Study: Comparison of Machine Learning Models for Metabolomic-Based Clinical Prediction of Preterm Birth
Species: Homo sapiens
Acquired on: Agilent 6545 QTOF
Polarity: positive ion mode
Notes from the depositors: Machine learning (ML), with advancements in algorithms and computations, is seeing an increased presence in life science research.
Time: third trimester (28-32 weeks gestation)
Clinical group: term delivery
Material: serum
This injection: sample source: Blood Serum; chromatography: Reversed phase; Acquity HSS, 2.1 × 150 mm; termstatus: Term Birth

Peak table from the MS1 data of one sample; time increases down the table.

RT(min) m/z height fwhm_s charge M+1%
12.48 515.368 1.6e3 5 - -
12.48 281.247 1.3e3 5 - -
12.48 491.368 1.3e3 4 1 31
12.48 437.192 1.2e3 8 - -
12.48 475.337 1.0e3 4 1 41
12.48 353.265 8.3e2 4 - -
12.48 563.425 8.0e2 4 1 34
12.48 633.468 7.6e2 5 - -
12.48 393.197 7.4e2 4 - -
12.48 303.229 7.1e2 2 - -
12.49 557.378 4.4e3 3 1 25
12.49 485.321 3.4e3 4 1 21
12.49 140.068 1.7e3 6 - -
12.49 325.210 1.3e3 3 - -
12.49 425.135 9.9e2 3 - -
12.49 707.375 9.8e2 5 1 42
12.49 507.302 8.3e2 4 - -
12.49 303.153 4.7e3 4 1 13
12.49 461.322 1.6e3 4 1 23
12.49 579.360 9.5e2 4 - -
12.49 524.602 9.2e2 9 - -
12.49 517.384 8.3e2 6 1 40
12.49 539.367 8.3e2 5 1 39
12.49 341.159 7.0e2 8 - -
12.49 263.236 6.7e2 4 - -
12.50 561.411 3.6e3 5 1 26
12.50 487.338 3.7e3 6 1 31
12.50 90.976 1.5e3 5 - -
12.50 541.384 8.8e2 5 - -
12.51 531.362 4.9e3 3 1 25
12.51 532.455 7.4e2 3 - -
12.51 640.343 6.3e2 3 - -
12.51 511.335 1.9e3 5 - -
12.51 635.484 1.4e3 3 1 39
12.51 553.344 1.0e3 3 - -
12.51 583.392 7.7e2 6 - -
12.55 381.203 8.6e2 5 - -
12.55 477.353 1.1e3 7 - -
12.56 510.413 7.3e2 4 - -
12.56 512.429 6.6e2 10 - -
12.59 548.611 8.2e2 13 - -
12.59 376.317 9.2e2 6 - -
12.60 100.956 1.1e3 10 - -
12.61 139.987 9.1e2 10 - -
12.61 143.959 2.3e3 11 - -
12.61 186.980 1.9e3 10 - -
12.61 69.994 6.8e2 9 - -
12.63 145.954 1.0e3 10 - -
12.63 470.346 9.1e2 4 1 35
12.64 114.956 6.0e2 19 - -
12.64 98.961 2.6e3 12 - -
12.64 447.270 1.2e3 4 1 30
12.64 99.968 1.2e3 10 - -
12.65 243.884 1.2e3 9 - -
12.66 284.910 7.6e2 9 - -
12.67 480.367 6.2e2 3 - -
12.67 126.967 6.1e2 11 - -
12.67 536.611 9.3e2 12 - -
12.67 457.291 8.1e2 5 - -
12.69 140.995 8.8e2 23 - -
12.72 487.338 8.5e2 3 1 35
12.73 363.182 4.8e3 3 1 20
12.73 584.486 6.2e2 6 - -
12.74 561.411 2.4e3 5 - -
12.74 409.327 1.1e3 3 - -
12.75 574.408 1.1e3 3 1 32
12.76 460.268 1.4e3 24 - -
12.84 502.387 2.3e3 3 1 35
12.88 514.445 4.8e3 3 1 29
12.88 469.387 3.9e3 3 1 27
12.89 521.418 1.9e3 6 1 31
12.93 582.206 9.2e2 2 1 47
12.93 584.487 2.7e3 5 1 32
12.94 539.427 6.1e2 7 - -
12.95 605.375 1.6e3 3 1 32
12.95 535.334 1.2e3 7 - -
12.95 541.384 2.5e3 5 1 33
12.95 511.335 1.5e3 6 1 27
12.95 543.399 1.3e3 6 1 29
12.95 535.394 1.0e3 7 - -
12.95 633.468 8.0e2 6 - -
12.95 581.376 6.9e2 4 - -
12.96 489.353 3.6e3 5 1 26
12.96 559.394 2.8e3 3 1 31
12.96 557.378 7.0e2 6 - -
12.96 519.400 6.4e2 6 - -
12.97 449.140 9.2e2 6 - -
12.97 494.328 6.3e2 6 - -
12.97 401.135 1.1e3 4 1 28
12.97 301.210 8.8e2 3 - -
12.97 565.381 7.6e2 5 - -
12.97 587.505 6.9e2 9 - -
12.97 635.483 6.6e2 7 - -
12.98 226.951 3.3e3 7 - -
12.98 90.976 2.4e3 6 - -
12.98 537.351 1.3e3 5 1 35
12.98 493.325 2.3e3 6 - -
12.98 140.068 1.4e3 7 - -
12.98 437.192 1.2e3 17 1 29
12.98 675.378 8.6e2 3 1 44
12.99 515.369 3.9e3 5 1 24
12.99 107.966 1.1e3 97 - -
13.00 517.384 1.3e3 4 1 29
13.00 243.941 1.1e3 49 - -
13.00 613.442 1.0e3 7 1 44
13.00 469.325 8.3e2 6 - -
13.01 158.963 2.2e3 8 - -
13.01 539.367 1.4e3 6 - -
13.01 515.307 6.7e2 6 - -
13.02 483.267 8.5e2 3 - -
13.02 461.286 2.7e3 3 1 25
13.03 471.306 7.4e2 3 - -
13.04 395.219 3.5e3 9 1 21
13.04 406.328 3.3e3 7 - -
13.06 469.387 8.2e2 4 - -
13.06 407.331 6.5e2 8 - -
13.06 514.445 2.4e3 4 1 29
13.07 103.955 1.3e3 4 - -
13.07 143.958 8.9e2 4 - -
13.07 98.961 8.4e2 3 - -
13.07 184.985 1.9e3 4 - -
13.10 535.333 1.2e3 5 1 31
13.10 511.336 7.7e2 4 - -
13.11 489.353 2.1e3 4 1 30
13.11 639.455 1.4e3 5 1 37
13.11 493.325 1.3e3 5 - -
13.11 543.400 1.2e3 5 1 29
13.11 515.367 1.0e3 4 - -
13.11 617.473 4.1e3 4 1 30
13.11 615.458 3.5e3 5 1 32
13.11 613.442 1.1e3 5 1 38
13.11 637.439 9.9e2 5 1 34
13.11 457.325 8.9e2 5 - -
13.11 407.168 6.6e2 9 - -
13.11 631.453 6.3e2 4 - -
13.11 327.225 6.2e2 2 - -
13.12 557.378 2.9e3 3 1 26
13.12 539.366 9.0e2 6 1 37
13.12 559.394 6.3e2 5 - -
13.12 589.442 3.6e3 4 1 29
13.12 90.976 1.4e3 5 - -
13.12 611.424 1.4e3 5 1 28
13.12 541.384 1.3e3 4 - -
13.12 427.151 6.4e2 3 - -
13.13 607.391 4.8e3 4 1 27
13.13 463.374 1.6e3 3 1 32
13.13 561.411 1.2e3 5 - -
13.13 545.415 6.6e2 6 - -
13.13 517.384 1.5e3 8 1 33
13.13 633.468 7.5e2 6 - -
13.13 675.378 6.6e2 4 1 44
13.14 586.503 2.2e3 4 - -
13.14 558.471 8.8e2 4 1 35
13.15 423.343 9.2e2 3 - -
13.16 495.340 7.0e2 7 - -
13.16 380.208 4.1e3 9 - -
13.17 382.204 1.4e3 10 1 29
13.17 339.181 1.3e3 9 1 22
13.18 381.211 8.1e2 9 - -
13.19 578.403 7.4e2 4 1 40
13.28 460.268 1.2e3 33 - -
13.29 365.197 6.3e2 4 - -
13.34 409.234 7.7e2 5 - -
13.47 409.234 2.2e3 4 1 22
13.67 483.306 9.6e2 4 1 31
13.83 105.953 8.9e2 95 - -
13.83 365.135 1.2e3 96 - -
13.85 146.980 3.9e3 96 - -
13.86 245.879 1.0e3 33 - -
13.92 286.906 8.0e2 32 - -
13.95 284.910 1.7e3 32 1 18
13.98 243.884 2.4e3 32 - -
14.06 640.550 3.6e3 4 1 32
14.07 639.455 1.9e3 3 1 41
14.08 425.246 4.7e3 5 1 21
14.08 541.382 1.3e3 3 1 29
14.08 341.197 9.6e2 6 - -
14.08 382.223 1.3e3 5 - -
14.09 424.253 2.4e3 6 - -
14.09 450.211 8.0e2 5 - -
14.12 494.564 7.8e2 71 - -
14.19 441.404 6.7e2 5 - -
14.40 413.264 8.3e2 4 - -
14.43 103.955 2.3e3 93 - -
14.46 393.296 1.1e3 5 - -
14.54 607.250 6.4e2 5 - -
14.55 629.233 9.8e2 5 - -
14.55 299.138 1.4e3 6 - -
14.56 284.114 9.6e2 5 - -
14.57 584.261 1.1e3 8 - -
14.59 641.188 6.4e2 7 - -
14.67 338.341 4.0e3 6 1 20
14.68 619.489 4.1e3 5 1 32
14.68 642.565 1.2e3 4 1 41
14.70 87.936 1.2e3 14 - -
14.72 125.972 6.9e2 19 - -
14.72 285.911 6.7e2 15 - -
14.73 286.906 1.6e3 15 - -
14.73 142.991 1.6e3 15 - -
14.73 244.884 8.5e2 12 - -
